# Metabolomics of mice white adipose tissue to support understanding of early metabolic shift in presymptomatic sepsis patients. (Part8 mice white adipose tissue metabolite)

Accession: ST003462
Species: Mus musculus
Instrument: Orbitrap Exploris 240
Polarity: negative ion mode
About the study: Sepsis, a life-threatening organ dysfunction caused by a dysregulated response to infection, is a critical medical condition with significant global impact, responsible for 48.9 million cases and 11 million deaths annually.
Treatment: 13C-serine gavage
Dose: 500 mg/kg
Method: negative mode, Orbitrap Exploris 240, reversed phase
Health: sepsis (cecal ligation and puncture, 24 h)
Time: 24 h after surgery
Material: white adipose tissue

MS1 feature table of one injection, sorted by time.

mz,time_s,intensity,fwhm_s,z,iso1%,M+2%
151.884,433,4.1e4,7,-,-,-
791.410,434,8.3e4,3,-,-,-
375.166,434,5.0e4,5,-,-,-
183.005,434,1.1e5,3,-,-,-
555.352,434,6.9e4,3,-,-,-
294.982,434,3.9e4,3,-,-,-
230.986,434,3.6e4,3,-,-,-
185.082,435,1.8e5,4,-,-,-
360.239,435,1.0e5,3,-,-,-
167.108,435,8.2e4,3,-,-,-
249.032,436,1.2e5,3,-,-,-
243.124,436,7.0e4,3,-,-,-
611.414,436,1.9e5,3,1,42,-
299.935,436,7.3e4,4,-,-,-
789.656,436,4.1e4,3,-,-,-
125.097,437,1.5e5,3,-,-,-
209.079,437,6.9e4,3,-,-,-
299.096,437,6.8e4,3,-,-,-
287.023,437,5.6e4,3,-,-,-
205.035,437,4.0e4,36,-,-,-
224.027,438,1.5e5,3,-,-,-
339.956,438,1.2e5,3,-,-,-
225.025,438,1.1e5,3,-,-,-
287.044,438,5.5e4,3,-,-,-
242.038,438,5.3e4,3,-,-,-
225.008,438,4.9e4,5,-,-,-
243.036,438,4.4e4,3,-,-,-
355.010,438,3.8e4,3,-,-,-
155.071,438,3.9e4,3,-,-,-
429.251,438,3.6e4,3,-,-,-
424.225,439,3.4e4,3,-,-,-
271.166,440,6.7e4,3,-,-,-
255.070,440,6.1e4,3,-,-,-
348.051,440,5.0e4,3,-,-,-
503.251,440,3.1e4,3,-,-,-
275.150,440,3.4e4,3,-,-,-
225.113,440,3.3e4,4,-,-,-
145.087,441,7.5e4,3,-,-,-
568.278,442,9.3e4,3,-,-,-
303.145,442,7.4e4,3,-,-,-
